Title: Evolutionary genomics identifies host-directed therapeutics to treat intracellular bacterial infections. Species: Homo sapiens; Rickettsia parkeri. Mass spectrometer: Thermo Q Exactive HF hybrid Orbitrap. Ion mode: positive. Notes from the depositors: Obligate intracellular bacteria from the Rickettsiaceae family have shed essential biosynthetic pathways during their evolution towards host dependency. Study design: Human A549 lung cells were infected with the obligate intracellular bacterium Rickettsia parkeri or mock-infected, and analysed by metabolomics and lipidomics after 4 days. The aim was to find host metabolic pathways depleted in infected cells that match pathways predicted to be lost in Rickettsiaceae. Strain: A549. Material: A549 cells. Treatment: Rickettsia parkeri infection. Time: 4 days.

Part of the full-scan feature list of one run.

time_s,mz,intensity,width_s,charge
598,1485.0522,1.4e6,7,-
598,726.6968,8.1e5,5,1
598,1452.9944,8.4e6,8,-
598,996.8013,5.8e6,14,-
598,900.7995,3.8e6,19,-
598,1406.0023,1.9e6,5,-
598,778.7282,9.0e5,6,1
598,1487.0612,8.3e5,6,1
599,882.7547,4.5e6,16,1
599,961.7978,3.9e6,6,1
599,1016.8643,3.7e6,7,-
599,826.7290,2.1e6,5,1
599,1031.8827,1.9e6,7,1
599,604.5381,1.9e6,9,-
599,1517.1172,1.2e6,6,-
599,1446.8243,1.1e6,5,1
599,362.0170,1.0e6,7,2
599,1003.8505,9.0e5,5,-
599,911.7821,3.4e6,8,1
600,1453.9982,4.1e6,8,1
600,987.8130,1.7e6,4,1
600,362.0024,1.3e6,7,-
600,1531.1297,1.2e6,8,1
600,1451.9870,8.9e6,7,-
600,301.7892,3.6e6,3,-
600,926.8164,3.4e6,9,1
600,1017.8678,2.8e6,6,-
600,1030.8799,2.7e6,7,-
600,901.8047,2.1e6,20,-
600,361.7517,1.5e6,8,2
600,361.7662,1.2e6,7,2
600,1447.2499,1.0e6,5,1
600,1518.1184,9.4e5,8,1
600,1002.8470,8.4e5,9,-
600,603.5349,4.3e6,9,-
600,752.7126,2.8e6,5,1
601,940.8331,1.1e7,8,1
601,954.8481,9.0e6,10,1
601,938.8057,1.2e6,8,-
602,966.8485,6.0e6,8,1
602,852.7442,5.8e6,5,1
602,981.8672,3.8e6,7,-
602,1056.8969,8.7e5,6,-
602,878.7610,2.9e6,10,-
602,875.7105,2.4e6,16,-
602,1458.0317,1.7e6,7,-
602,853.8037,1.6e6,4,-
603,1456.0254,4.3e6,8,-
603,838.7864,3.7e6,5,1
603,714.6185,6.2e6,5,1
603,369.3516,2.8e6,5,1
603,1478.0025,2.4e6,9,1
603,952.7749,2.3e6,4,1
603,1477.0680,1.7e6,7,-
603,815.6532,1.0e6,6,-
604,980.8638,4.7e6,9,-
604,852.7994,3.1e6,5,-
605,908.7699,9.3e6,9,1
605,1476.0632,7.3e6,8,-
605,495.4408,2.1e6,5,1
605,1571.4129,2.0e6,6,1
605,837.7705,1.2e6,6,-
605,524.4758,1.0e6,10,-
605,935.7890,5.7e6,9,-
605,799.6781,4.4e6,7,1
605,1457.0287,3.4e6,8,-
605,850.7759,6.1e6,13,1
605,842.6716,1.2e6,11,-
606,797.7331,7.3e6,7,1
606,1597.4299,2.0e6,6,-
606,1409.0211,9.1e5,4,-
606,934.7852,6.5e6,10,-
606,341.2432,1.1e6,13,-
607,521.4564,6.5e6,6,1
607,893.8289,2.6e6,11,-
607,821.1598,1.3e6,4,1
607,1435.0386,3.4e6,9,1
607,523.4727,2.8e6,10,-
607,821.8156,1.3e6,7,-
607,1598.4317,1.2e6,5,-
607,905.7805,8.6e5,3,-
608,482.4049,1.0e6,12,-
608,876.8000,1.0e7,11,1
608,841.6692,2.2e6,9,-
608,349.2047,8.2e5,7,-
608,825.6944,1.0e7,11,1
608,1499.0687,7.9e6,7,1
608,547.4721,5.9e6,11,1
608,821.8336,1.9e6,9,-
609,972.8016,1.1e7,14,1
609,550.4909,3.7e6,12,-
609,313.1430,8.6e5,11,-
609,867.6844,2.6e6,9,-
609,907.8441,2.2e6,7,-
609,1437.0426,1.4e6,9,-
609,822.0729,1.2e6,6,1
609,1482.0408,1.0e6,6,-
609,916.7792,8.0e5,3,-
610,819.3912,1.2e6,8,-
610,845.3369,1.1e6,11,1
610,998.8167,4.8e6,13,1
610,820.8301,3.6e6,10,-
610,820.8121,2.7e6,11,-
610,821.1792,1.1e6,3,-
610,551.4953,8.9e5,12,-
611,1462.0564,1.1e7,7,1
611,549.4878,9.2e6,12,-
611,980.8054,3.2e6,5,1
611,868.6871,1.8e6,10,-
611,848.1525,1.7e6,6,-
611,1466.0057,1.4e6,4,-
611,820.3197,1.1e6,3,1
611,301.7963,3.6e6,2,-
612,575.5033,1.0e7,12,1
612,1461.0531,1.2e7,7,-
612,902.8166,1.1e7,13,1
612,852.7105,8.1e6,11,1
612,1051.9122,2.1e6,7,1
612,1444.0241,1.3e6,5,-
612,1025.8934,1.1e6,6,-
613,301.7900,6.3e6,4,-
613,1077.9303,1.3e6,7,1
613,847.3115,9.9e5,6,-
613,1467.0105,9.2e5,6,-
613,847.8531,2.2e6,9,-
613,601.5189,1.9e6,15,1
613,574.4916,1.3e6,5,-
614,884.7703,1.1e7,13,1
614,846.8291,3.4e6,6,-
614,866.7595,1.0e6,8,-
614,877.7258,8.6e6,18,1
614,872.8503,1.8e6,14,-
614,224.1756,8.0e5,20,-
615,872.8695,2.3e6,15,1
615,573.4880,1.9e6,9,-
615,1487.0670,1.4e6,9,-
615,929.7812,1.2e6,5,-
615,752.5637,1.2e6,6,-
615,1025.8363,2.5e6,5,-
615,894.7029,9.9e5,13,-
616,1407.0173,2.0e6,7,1
616,1488.0701,1.6e6,6,-
616,1427.9920,1.6e6,7,1
616,846.6594,2.4e6,4,-
616,901.7269,2.3e6,6,-
616,846.6784,1.8e6,2,-
616,782.7237,1.6e6,10,1
616,874.2359,1.1e6,5,-
617,929.8348,3.8e6,16,-
617,1024.8292,3.2e6,7,-
617,960.8008,2.3e6,13,-
617,1050.8473,1.6e6,6,1
617,752.7124,1.2e6,9,-
617,910.7855,9.0e6,14,1
617,928.7437,3.5e6,6,-
617,1406.0100,2.5e6,5,-
617,1454.0079,1.7e6,7,-
617,943.7153,1.2e6,6,-
618,979.8510,2.2e6,5,-
618,902.7305,1.5e6,18,-
618,986.8175,1.4e6,6,-
618,1434.0355,9.3e5,8,-
618,964.8233,2.7e6,8,-
618,873.6741,1.3e6,10,-
618,327.0078,8.3e5,8,-
619,880.8217,8.1e5,4,-
619,1006.8797,1.1e7,6,1
619,927.7418,7.0e6,6,-
619,1432.0255,2.4e6,7,1
619,852.7495,2.1e6,4,1
619,230.6991,2.1e6,6,-
619,230.9497,1.3e6,7,-
619,969.7311,1.1e6,8,-
619,987.8204,1.0e6,8,-
619,1408.0260,9.9e5,3,-
619,1018.8799,9.3e6,7,1
619,301.7924,4.1e6,4,-
619,978.8472,3.2e6,7,-
619,230.6918,1.9e6,6,-
619,779.7316,1.5e6,11,-
619,237.1955,1.4e6,7,-
619,1455.0123,1.3e6,8,-
619,237.4537,9.7e5,7,-
619,313.1430,8.2e5,7,-
620,904.7767,3.9e6,9,-
620,963.8157,3.9e6,9,-
620,1004.8628,1.9e6,7,-
620,237.2030,1.4e6,7,2
620,424.3630,1.2e6,13,-
620,230.9428,1.1e6,8,-
620,944.7191,1.1e6,7,-
620,666.6875,1.1e6,15,-
620,237.4466,9.7e5,8,-
620,1032.8954,7.2e6,7,1
620,953.7576,4.4e6,7,1
620,804.7440,3.3e6,13,-
620,1479.0817,2.4e6,7,-
620,989.8287,1.6e6,7,1
620,1052.8523,1.1e6,12,1
621,878.7606,6.5e6,7,1
